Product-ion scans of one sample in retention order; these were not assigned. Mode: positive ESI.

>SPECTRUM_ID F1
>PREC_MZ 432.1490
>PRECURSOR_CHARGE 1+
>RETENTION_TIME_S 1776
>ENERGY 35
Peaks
300.1136 = 999; 413.3594 = 827; 414.2772 = 338; 323.3726 = 297; 138.0804 = 278;
295.1210 = 243; 284.1381 = 241; 270.0343 = 206; 282.1250 = 179; 246.1014 = 124;
264.2510 = 92; 395.3994 = 80; 259.1264 = 80; 396.2554 = 74; 180.1429 = 71;
241.0884 = 66; 162.1058 = 48; 266.1306 = 46; 353.3732 = 42; 285.0422 = 42

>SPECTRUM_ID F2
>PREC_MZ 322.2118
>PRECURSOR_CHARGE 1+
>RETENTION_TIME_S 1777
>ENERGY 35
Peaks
268.1898 = 999

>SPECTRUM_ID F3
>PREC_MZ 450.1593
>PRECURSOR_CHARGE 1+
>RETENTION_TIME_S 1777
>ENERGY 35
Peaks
432.4182 = 999; 246.1811 = 944; 294.8739 = 853; 301.0719 = 778; 139.1030 = 662;
431.2271 = 640; 319.3334 = 613; 312.2154 = 594; 288.3334 = 454; 259.2127 = 359;
409.1811 = 346; 247.1410 = 325; 229.1926 = 307; 404.2470 = 294; 427.7063 = 291;
320.3159 = 252; 287.0860 = 251; 321.1913 = 234; 361.1986 = 223; 318.2116 = 194;
403.2850 = 190; 302.0702 = 185

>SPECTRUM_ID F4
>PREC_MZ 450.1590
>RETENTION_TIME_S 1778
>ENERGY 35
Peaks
270.7723 = 999; 300.9955 = 947; 432.1912 = 774; 431.3113 = 659; 294.9505 = 621;
246.1927 = 563; 319.1721 = 320; 428.7920 = 247; 414.3153 = 227; 318.2410 = 222;
259.1607 = 222; 422.4005 = 214; 330.1381 = 184; 404.2942 = 180; 247.2137 = 174;
433.0217 = 172; 321.3028 = 166; 139.0314 = 161; 303.1453 = 151; 320.1521 = 144;
406.9850 = 144; 329.1303 = 132

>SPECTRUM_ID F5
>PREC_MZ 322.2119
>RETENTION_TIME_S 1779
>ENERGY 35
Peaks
305.2517 = 999; 234.0932 = 411; 248.1942 = 352; 155.1665 = 148; 177.0672 = 145;
304.2629 = 143; 251.0760 = 88; 265.2207 = 76

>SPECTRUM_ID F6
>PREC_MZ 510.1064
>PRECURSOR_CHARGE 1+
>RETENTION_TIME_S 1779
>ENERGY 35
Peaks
262.1303 = 999; 172.9428 = 736; 492.3513 = 371; 474.1534 = 238; 456.1945 = 88;
304.1286 = 82

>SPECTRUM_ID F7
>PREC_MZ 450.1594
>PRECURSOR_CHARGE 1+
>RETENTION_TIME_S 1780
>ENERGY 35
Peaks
432.3998 = 999; 431.3437 = 525; 246.0578 = 433; 300.8953 = 380; 270.9502 = 360;
319.2010 = 269; 295.0969 = 255; 358.1434 = 212; 320.2004 = 194; 247.2413 = 193;
321.0248 = 188; 139.0316 = 181; 258.8461 = 173; 438.4073 = 161; 317.9929 = 148;
359.9028 = 122; 379.2229 = 121; 150.1522 = 121; 312.2675 = 120; 346.8422 = 118;
331.2397 = 96; 344.2354 = 86

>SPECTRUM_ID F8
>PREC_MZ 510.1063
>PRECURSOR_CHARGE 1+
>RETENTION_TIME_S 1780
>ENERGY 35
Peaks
262.1240 = 999; 172.9839 = 648; 492.1904 = 369; 474.1360 = 220; 491.4926 = 58;
456.2266 = 57; 304.0952 = 42

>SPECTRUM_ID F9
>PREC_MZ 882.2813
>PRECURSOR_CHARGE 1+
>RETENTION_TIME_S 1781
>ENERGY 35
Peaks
556.7084 = 999; 837.2451 = 994; 299.2874 = 862; 663.1130 = 838; 503.3472 = 685;
705.3293 = 554; 751.7379 = 533

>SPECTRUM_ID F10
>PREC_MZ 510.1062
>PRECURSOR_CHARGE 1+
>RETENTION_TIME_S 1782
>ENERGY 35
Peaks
262.0386 = 999; 173.0370 = 738; 492.2560 = 460; 474.1774 = 259; 456.1763 = 74;
304.1605 = 57; 352.2400 = 50; 491.2668 = 42

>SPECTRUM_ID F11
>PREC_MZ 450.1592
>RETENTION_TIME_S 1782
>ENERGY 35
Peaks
432.3156 = 999; 295.0753 = 630; 301.0313 = 587; 317.9207 = 495; 258.8453 = 402;
319.2883 = 393; 312.2324 = 378; 246.1814 = 304; 270.7091 = 292; 150.1149 = 260;
431.5124 = 201; 411.4832 = 184; 276.9725 = 174; 229.1919 = 137; 374.1606 = 137;
144.9449 = 132; 302.9920 = 128; 253.0645 = 126; 258.0730 = 126; 321.0650 = 124;
138.9986 = 119; 377.7526 = 117

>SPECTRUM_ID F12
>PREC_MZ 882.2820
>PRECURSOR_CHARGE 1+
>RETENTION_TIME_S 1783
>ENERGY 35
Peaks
665.6882 = 999; 863.4576 = 709; 864.1471 = 659; 673.7578 = 558; 752.3482 = 455;
838.2312 = 353; 821.9916 = 337; 602.1566 = 302; 545.1663 = 302; 581.5861 = 285;
629.1525 = 268

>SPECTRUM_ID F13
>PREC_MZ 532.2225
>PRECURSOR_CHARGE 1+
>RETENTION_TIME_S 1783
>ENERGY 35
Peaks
353.0148 = 999; 335.1727 = 625; 486.0155 = 597; 299.2071 = 438; 355.1966 = 243;
514.7741 = 239; 280.9549 = 195; 317.1791 = 195; 253.0980 = 146; 513.5096 = 119;
455.9190 = 111; 496.8286 = 103; 351.7476 = 94; 356.1923 = 89; 398.2949 = 84;
354.1175 = 82; 435.3722 = 82; 384.8467 = 80; 451.8069 = 79; 400.9458 = 73;
263.1235 = 70; 282.2476 = 69

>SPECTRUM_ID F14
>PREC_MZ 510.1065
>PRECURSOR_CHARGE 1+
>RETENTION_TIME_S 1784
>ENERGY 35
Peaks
262.0379 = 999; 172.9846 = 660; 492.1827 = 462; 474.2171 = 265; 456.2528 = 67;
304.1824 = 61; 352.1465 = 58

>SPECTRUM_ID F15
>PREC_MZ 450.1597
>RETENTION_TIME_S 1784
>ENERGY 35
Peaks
432.2393 = 999; 431.3163 = 715; 270.8418 = 702; 301.1413 = 700; 319.2852 = 446;
258.8629 = 417; 402.8401 = 384; 320.1488 = 379; 139.0702 = 360; 433.0130 = 349;
295.2115 = 348; 311.9955 = 318; 321.0362 = 315; 318.0466 = 277; 253.0737 = 234;
360.2832 = 233; 303.1862 = 217; 246.0311 = 153; 291.1800 = 133; 308.7167 = 129;
240.8887 = 128; 444.5140 = 124

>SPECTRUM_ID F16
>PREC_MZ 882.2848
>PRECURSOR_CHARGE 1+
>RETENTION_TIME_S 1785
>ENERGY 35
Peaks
816.1666 = 999; 789.4925 = 757; 707.4123 = 559; 587.4557 = 515; 842.0624 = 515;
573.1302 = 368; 699.0369 = 324; 583.4557 = 238; 863.6359 = 236; 627.1960 = 228;
617.4639 = 209; 629.3271 = 151; 747.4086 = 123; 783.7819 = 113; 615.1360 = 103;
619.6441 = 103

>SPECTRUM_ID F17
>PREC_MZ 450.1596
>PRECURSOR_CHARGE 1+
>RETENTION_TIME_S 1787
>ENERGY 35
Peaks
432.3462 = 999; 431.3991 = 522; 301.0994 = 518; 318.1046 = 433; 294.7606 = 407;
312.2290 = 380; 258.9294 = 364; 246.1648 = 287; 405.2306 = 259; 330.3148 = 251;
433.1902 = 212; 149.9965 = 193; 320.3213 = 188; 404.2235 = 171; 253.1058 = 157;
403.3918 = 156; 375.3040 = 151; 402.1034 = 149; 139.1685 = 147; 321.0793 = 144;
367.3126 = 143; 319.2728 = 140

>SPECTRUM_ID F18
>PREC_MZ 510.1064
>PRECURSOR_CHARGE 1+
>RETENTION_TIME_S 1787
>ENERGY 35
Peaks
262.0918 = 999; 173.0046 = 652; 492.3198 = 441; 474.2116 = 328; 456.2477 = 76;
304.0190 = 67; 352.1552 = 44

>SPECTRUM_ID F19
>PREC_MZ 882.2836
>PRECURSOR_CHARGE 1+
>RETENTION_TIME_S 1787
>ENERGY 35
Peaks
807.2260 = 999; 639.4153 = 466; 706.4201 = 440; 818.0406 = 382; 528.2827 = 317;
741.7079 = 317; 872.6741 = 282; 471.1320 = 274; 749.3414 = 232; 555.4133 = 226;
734.4756 = 212; 362.3412 = 183; 441.2361 = 171; 720.4780 = 163; 612.0490 = 154;
315.2990 = 140; 300.3201 = 105; 449.8208 = 91; 563.9547 = 91; 863.1495 = 85

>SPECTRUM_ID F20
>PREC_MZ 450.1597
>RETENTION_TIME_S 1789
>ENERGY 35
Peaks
432.2178 = 999; 431.0964 = 407; 294.8469 = 342; 259.0345 = 321; 301.0222 = 315;
319.2915 = 199; 389.9768 = 187; 139.0838 = 187; 270.1178 = 178; 318.0331 = 178;
270.9355 = 176; 374.3680 = 166; 404.3228 = 153; 258.3129 = 149; 206.0038 = 132;
335.3169 = 128; 303.1548 = 123; 414.1379 = 123; 268.0208 = 123; 403.3120 = 120;
405.1000 = 116; 317.2200 = 94

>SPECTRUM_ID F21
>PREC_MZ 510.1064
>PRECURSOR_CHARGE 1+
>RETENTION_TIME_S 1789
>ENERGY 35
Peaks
262.0201 = 999; 172.9495 = 647; 492.1386 = 451; 474.1555 = 211; 410.4103 = 130;
456.1442 = 66; 377.3685 = 49; 424.0534 = 47; 304.0576 = 46

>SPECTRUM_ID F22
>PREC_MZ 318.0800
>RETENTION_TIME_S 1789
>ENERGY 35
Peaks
123.9993 = 999; 195.1710 = 381; 309.1917 = 110; 300.1976 = 97

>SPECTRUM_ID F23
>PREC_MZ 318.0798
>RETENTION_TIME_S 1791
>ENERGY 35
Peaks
123.9780 = 999; 195.1135 = 465; 309.2652 = 111; 300.1105 = 102; 241.1109 = 41;
300.9191 = 40

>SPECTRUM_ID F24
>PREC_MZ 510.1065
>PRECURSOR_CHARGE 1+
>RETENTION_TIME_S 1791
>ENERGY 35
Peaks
262.0791 = 999; 173.0455 = 704; 410.3085 = 315; 492.3487 = 307; 474.2704 = 261;
456.2538 = 105; 381.2354 = 72; 304.0450 = 55; 352.2637 = 51; 334.0114 = 40;
377.2795 = 40

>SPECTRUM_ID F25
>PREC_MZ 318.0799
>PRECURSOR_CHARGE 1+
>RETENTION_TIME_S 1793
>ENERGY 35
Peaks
123.9495 = 999; 195.0282 = 498; 300.1667 = 224; 272.0209 = 78; 309.3033 = 52;
289.9972 = 49; 231.2133 = 41

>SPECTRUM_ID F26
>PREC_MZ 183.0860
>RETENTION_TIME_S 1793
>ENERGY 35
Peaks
164.9698 = 999; 146.9878 = 579; 141.9418 = 363; 129.0288 = 106

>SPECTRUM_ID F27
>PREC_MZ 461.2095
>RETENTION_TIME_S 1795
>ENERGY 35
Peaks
242.0914 = 999; 443.2295 = 105

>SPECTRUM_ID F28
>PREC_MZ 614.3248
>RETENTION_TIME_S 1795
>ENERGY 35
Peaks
438.2899 = 999; 596.0367 = 535; 571.1359 = 392; 578.3099 = 380; 570.3619 = 370;
370.4104 = 310; 573.2380 = 310; 414.0402 = 285; 467.3156 = 217; 569.2099 = 215;
323.0787 = 214; 596.6506 = 213; 378.1025 = 197; 524.3155 = 188; 559.5300 = 186;
408.0375 = 181; 484.1598 = 176; 359.2225 = 175; 553.5768 = 168; 499.4549 = 144;
458.5309 = 141; 305.3514 = 140

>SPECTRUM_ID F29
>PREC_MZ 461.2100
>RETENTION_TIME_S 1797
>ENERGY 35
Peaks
242.1923 = 999; 443.0435 = 99

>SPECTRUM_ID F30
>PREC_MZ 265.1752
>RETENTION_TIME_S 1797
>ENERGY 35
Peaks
247.1313 = 999; 220.0673 = 421; 248.1733 = 314; 237.1837 = 273; 219.0196 = 222;
229.0592 = 179; 222.8902 = 155; 131.9674 = 111; 223.9188 = 97; 136.1733 = 92;
193.1587 = 89; 205.2211 = 89; 220.9750 = 80; 211.2597 = 75; 249.9930 = 67;
149.1720 = 65; 256.1090 = 57; 177.1057 = 50; 190.9388 = 49; 203.2569 = 47;
217.1487 = 47; 123.1317 = 40

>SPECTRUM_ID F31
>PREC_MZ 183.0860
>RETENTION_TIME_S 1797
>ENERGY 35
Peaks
165.0856 = 999; 147.0406 = 628; 141.9675 = 293; 128.9324 = 108; 68.9993 = 42

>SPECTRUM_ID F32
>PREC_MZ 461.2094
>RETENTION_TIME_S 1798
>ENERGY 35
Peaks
242.1562 = 999; 443.3369 = 117

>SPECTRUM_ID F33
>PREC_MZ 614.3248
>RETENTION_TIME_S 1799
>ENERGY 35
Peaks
438.2600 = 999; 387.2320 = 298; 550.5079 = 295; 468.2871 = 293; 492.3339 = 220;
467.2222 = 215; 190.1461 = 210; 484.2579 = 200; 596.4865 = 188; 595.5189 = 180;
565.4686 = 178; 516.2830 = 171; 481.2285 = 147; 424.8162 = 144; 318.9960 = 141;
459.3279 = 137; 499.3093 = 135; 456.2855 = 128; 473.5042 = 128; 485.2870 = 125;
458.4692 = 122; 410.9825 = 122

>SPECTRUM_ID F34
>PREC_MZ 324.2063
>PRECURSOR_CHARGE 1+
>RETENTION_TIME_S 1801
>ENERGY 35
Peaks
268.1868 = 999

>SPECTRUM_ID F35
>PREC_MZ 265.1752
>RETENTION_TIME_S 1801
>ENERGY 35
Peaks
247.1709 = 999; 220.1402 = 629; 237.0989 = 383; 229.0012 = 310; 219.0551 = 289;
248.1953 = 160; 221.1175 = 113; 192.9985 = 113; 222.1037 = 87; 229.7873 = 83;
224.1553 = 75; 255.8483 = 74; 136.0980 = 71; 83.9910 = 69; 214.9140 = 63;
151.0473 = 59; 127.9476 = 52; 204.9675 = 45; 211.0830 = 40

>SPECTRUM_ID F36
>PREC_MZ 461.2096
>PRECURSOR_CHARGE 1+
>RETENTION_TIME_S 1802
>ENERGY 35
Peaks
242.1632 = 999; 443.4455 = 85

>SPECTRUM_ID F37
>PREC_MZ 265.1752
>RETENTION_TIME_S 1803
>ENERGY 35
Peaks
247.0834 = 999; 220.2145 = 619; 228.9837 = 230; 248.2218 = 193; 237.1552 = 137;
219.1308 = 121; 149.1707 = 113; 221.0486 = 70; 244.1306 = 67; 124.0377 = 67;
210.8697 = 60; 136.0441 = 59; 223.9346 = 55; 209.2595 = 50; 250.0673 = 45;
224.7881 = 41

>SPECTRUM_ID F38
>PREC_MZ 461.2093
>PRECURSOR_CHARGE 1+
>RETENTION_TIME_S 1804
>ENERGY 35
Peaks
242.1011 = 999; 443.2848 = 108; 442.3625 = 50

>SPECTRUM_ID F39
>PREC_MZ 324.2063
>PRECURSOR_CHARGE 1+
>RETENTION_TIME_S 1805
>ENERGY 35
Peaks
268.1678 = 999

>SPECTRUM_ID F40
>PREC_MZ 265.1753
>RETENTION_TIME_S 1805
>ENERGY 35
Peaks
220.1770 = 999; 247.1937 = 775; 229.0525 = 439; 223.9667 = 215; 237.0449 = 211;
211.0483 = 181; 144.9611 = 102; 204.1127 = 64; 221.1613 = 61; 235.7811 = 56;
203.2045 = 55; 253.7904 = 53; 176.1516 = 47; 116.0183 = 44; 256.0854 = 44;
182.9831 = 43

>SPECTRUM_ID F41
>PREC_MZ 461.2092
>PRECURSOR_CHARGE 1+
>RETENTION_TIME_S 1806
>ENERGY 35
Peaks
242.2027 = 999; 443.2771 = 95; 442.3342 = 65

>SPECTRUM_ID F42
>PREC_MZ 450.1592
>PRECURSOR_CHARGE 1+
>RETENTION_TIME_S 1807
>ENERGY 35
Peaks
405.2350 = 999; 320.9733 = 915; 431.5216 = 684; 300.8656 = 651; 338.7661 = 508;
258.7292 = 491; 302.9984 = 430; 295.0880 = 364; 319.9918 = 351; 440.5343 = 302;
434.0760 = 240; 312.2166 = 238; 317.1176 = 223; 271.1069 = 213; 288.1709 = 195;
433.3835 = 192; 356.3221 = 189; 217.0042 = 179; 150.0244 = 158; 441.6554 = 152;
318.1205 = 148; 406.3760 = 145

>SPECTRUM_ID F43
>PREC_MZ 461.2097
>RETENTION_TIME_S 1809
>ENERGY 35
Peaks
242.1912 = 999; 443.3980 = 117; 442.4494 = 71

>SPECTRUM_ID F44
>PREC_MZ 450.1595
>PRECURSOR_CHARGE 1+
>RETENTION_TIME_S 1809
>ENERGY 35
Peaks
321.0731 = 999; 294.9350 = 837; 432.0274 = 821; 301.1855 = 480; 339.0305 = 480;
356.3098 = 470; 259.0439 = 295; 432.6879 = 273; 320.1855 = 230; 270.8800 = 228;
412.0004 = 213; 288.1169 = 195; 312.1786 = 193; 287.2483 = 182; 162.8760 = 179;
427.1846 = 169; 405.4754 = 163; 318.1562 = 146; 276.9035 = 144; 414.2123 = 143;
383.1538 = 132; 406.3994 = 119

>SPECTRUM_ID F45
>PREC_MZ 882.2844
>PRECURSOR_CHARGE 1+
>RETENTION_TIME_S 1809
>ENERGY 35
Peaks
859.5289 = 999; 720.1556 = 707; 815.9326 = 422; 577.8118 = 379; 407.1470 = 345;
863.7109 = 328; 717.3958 = 292; 767.8464 = 261; 745.6724 = 259; 735.6082 = 244;
777.3687 = 244; 744.1230 = 244; 749.5925 = 143

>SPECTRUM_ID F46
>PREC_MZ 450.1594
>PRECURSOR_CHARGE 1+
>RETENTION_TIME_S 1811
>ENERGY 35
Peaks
321.0318 = 999; 338.9211 = 633; 320.2252 = 487; 432.2615 = 482; 356.1382 = 404;
300.9646 = 350; 303.0070 = 250; 162.9762 = 239; 270.9505 = 237; 406.1159 = 214;
216.9585 = 171; 413.8410 = 171; 317.1032 = 167; 431.4850 = 164; 405.2467 = 155;
294.8310 = 112; 441.1246 = 101; 385.3107 = 101; 364.2047 = 96; 345.9760 = 93;
234.2833 = 92; 318.0899 = 87

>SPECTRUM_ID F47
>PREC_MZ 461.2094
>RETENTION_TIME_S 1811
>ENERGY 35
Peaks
242.1684 = 999; 443.3082 = 152; 442.3755 = 92

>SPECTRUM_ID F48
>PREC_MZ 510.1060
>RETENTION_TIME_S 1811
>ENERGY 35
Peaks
262.0860 = 999; 172.9540 = 731; 492.1492 = 537; 474.0963 = 288; 410.2906 = 88;
304.1312 = 72; 456.1998 = 58; 381.1823 = 44

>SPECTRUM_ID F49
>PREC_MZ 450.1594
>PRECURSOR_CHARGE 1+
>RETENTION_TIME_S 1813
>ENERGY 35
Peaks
320.9692 = 999; 356.2059 = 438; 432.2515 = 280; 339.1261 = 229; 300.9718 = 191;
431.3648 = 188; 405.1703 = 186; 320.0332 = 172; 163.0223 = 130; 319.1353 = 108;
144.9778 = 99; 312.2252 = 89; 317.3047 = 76; 295.0663 = 74; 288.2715 = 74;
287.2552 = 69; 414.4001 = 65; 285.3545 = 64; 291.2342 = 56; 159.0720 = 52;
441.2590 = 50; 270.7159 = 48

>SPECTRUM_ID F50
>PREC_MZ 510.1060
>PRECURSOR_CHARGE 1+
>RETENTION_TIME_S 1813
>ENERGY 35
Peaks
262.0607 = 999; 173.0291 = 638; 492.3019 = 412; 474.2449 = 209; 410.2640 = 160;
304.1742 = 100; 377.2576 = 69; 491.6753 = 62; 456.1720 = 56; 144.8991 = 40

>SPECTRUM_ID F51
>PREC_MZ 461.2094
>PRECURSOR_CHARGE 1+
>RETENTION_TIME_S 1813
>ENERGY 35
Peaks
242.2002 = 999; 442.1362 = 189; 443.2807 = 176; 452.3342 = 112; 425.1254 = 88;
444.3300 = 56; 331.2222 = 55; 258.9391 = 43

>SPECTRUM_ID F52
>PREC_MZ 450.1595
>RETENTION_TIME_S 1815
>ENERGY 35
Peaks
321.1079 = 999; 320.3200 = 972; 356.1633 = 727; 338.7032 = 564; 431.4966 = 457;
162.9171 = 372; 432.2434 = 266; 300.9451 = 205; 144.9004 = 195; 405.2162 = 170;
413.1291 = 125; 318.1477 = 121; 291.2077 = 107; 427.6781 = 107; 303.1629 = 106;
319.0847 = 105; 295.1329 = 96; 403.1711 = 94; 353.0715 = 94; 408.3627 = 92;
414.2434 = 91; 221.0373 = 90

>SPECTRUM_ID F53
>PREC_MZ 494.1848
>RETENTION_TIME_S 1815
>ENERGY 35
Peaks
321.0258 = 999; 338.8426 = 823; 301.0265 = 403; 476.0989 = 296; 320.3903 = 259;
365.2528 = 197; 314.2810 = 178; 163.0605 = 165; 247.0577 = 163; 265.0893 = 161;
204.9632 = 157; 187.0008 = 134; 458.2506 = 132; 302.9532 = 96; 228.8913 = 79;
159.0940 = 78; 356.3531 = 68; 145.0802 = 64; 296.8952 = 64; 279.1259 = 61;
310.0721 = 57; 185.0828 = 54

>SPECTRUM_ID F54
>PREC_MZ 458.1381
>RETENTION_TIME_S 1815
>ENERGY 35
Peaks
440.1752 = 999; 441.1782 = 121; 422.2087 = 84

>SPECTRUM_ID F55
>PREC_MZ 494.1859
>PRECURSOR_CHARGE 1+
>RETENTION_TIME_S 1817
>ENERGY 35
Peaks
321.0278 = 999; 338.9985 = 507; 300.9771 = 265; 162.9832 = 235; 320.2517 = 205;
265.1352 = 185; 247.0889 = 158; 476.2214 = 143; 458.2852 = 124; 205.0168 = 123;
365.2278 = 117; 314.2532 = 103; 302.9843 = 81; 279.0612 = 72; 187.0392 = 69;
332.3586 = 65; 475.2610 = 63; 229.0455 = 60; 145.0283 = 56; 356.0626 = 49;
318.1285 = 47; 459.1828 = 43

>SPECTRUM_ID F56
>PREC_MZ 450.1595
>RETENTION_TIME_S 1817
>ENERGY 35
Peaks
320.7568 = 999; 338.8972 = 440; 356.1652 = 424; 432.3145 = 307; 162.8867 = 179;
431.3662 = 112; 291.1375 = 101; 145.1094 = 77; 301.1718 = 77; 302.8171 = 69;
318.1845 = 60; 317.1961 = 46; 234.7369 = 41

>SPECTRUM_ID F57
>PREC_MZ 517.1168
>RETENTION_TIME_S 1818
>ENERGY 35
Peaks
179.0088 = 999; 498.3071 = 192; 471.1384 = 140; 499.4173 = 137; 341.1592 = 86;
480.3266 = 59; 508.5914 = 44; 423.8452 = 40

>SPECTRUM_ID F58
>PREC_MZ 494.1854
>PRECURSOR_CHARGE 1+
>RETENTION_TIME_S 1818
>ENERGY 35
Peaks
321.0477 = 999; 338.9608 = 870; 301.1234 = 260; 163.0293 = 243; 265.1256 = 217;
320.1555 = 211; 476.3043 = 181; 205.1204 = 177; 144.9834 = 148; 365.2723 = 130;
247.1441 = 126; 229.1992 = 119; 187.0675 = 117; 314.1611 = 116; 458.1838 = 99;
476.9982 = 78; 278.9626 = 74; 302.8875 = 73; 318.1957 = 62; 356.2617 = 57;
310.1925 = 54; 296.9680 = 51

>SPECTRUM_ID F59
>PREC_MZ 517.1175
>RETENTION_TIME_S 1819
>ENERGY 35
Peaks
179.0665 = 999; 341.1115 = 218; 498.3737 = 144; 471.3326 = 119; 499.4101 = 118;
340.0944 = 61; 455.1135 = 53; 339.1234 = 49; 355.3820 = 47

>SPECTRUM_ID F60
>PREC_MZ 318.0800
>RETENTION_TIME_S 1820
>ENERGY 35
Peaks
123.9646 = 999; 195.0885 = 450; 300.2120 = 141; 301.1057 = 45

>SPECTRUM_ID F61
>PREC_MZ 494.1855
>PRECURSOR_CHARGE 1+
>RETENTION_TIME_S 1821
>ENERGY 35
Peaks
320.8439 = 999; 338.9710 = 494; 162.8871 = 217; 301.0074 = 201; 265.0941 = 178;
205.0321 = 150; 338.3648 = 145; 247.1357 = 137; 476.2874 = 133; 187.0851 = 88;
279.0143 = 82; 365.1193 = 78; 458.3423 = 76; 229.0149 = 66; 303.0121 = 64;
144.9354 = 64; 356.1068 = 62; 314.2427 = 54; 318.2723 = 46; 347.3012 = 45;
477.0456 = 44

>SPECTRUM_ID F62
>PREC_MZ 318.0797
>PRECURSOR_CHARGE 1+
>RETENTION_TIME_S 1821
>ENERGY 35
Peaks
123.9721 = 999; 195.0700 = 357; 299.9974 = 151

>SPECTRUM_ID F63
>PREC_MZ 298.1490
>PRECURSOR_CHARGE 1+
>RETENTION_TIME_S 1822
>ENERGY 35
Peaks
280.9415 = 999; 280.2634 = 212; 162.9223 = 85; 279.2001 = 52

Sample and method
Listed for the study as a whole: Petroselinum crispum, blank sample
Acquired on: LTQ-FT (Thermo Fisher Scientific)
Run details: tissue: root; cultivar: Paramount; organism: Petroselinum crispum; treatment: cultivation shelf grown, 34S labeled
Title: LC-MS analysis of parsley
Accession: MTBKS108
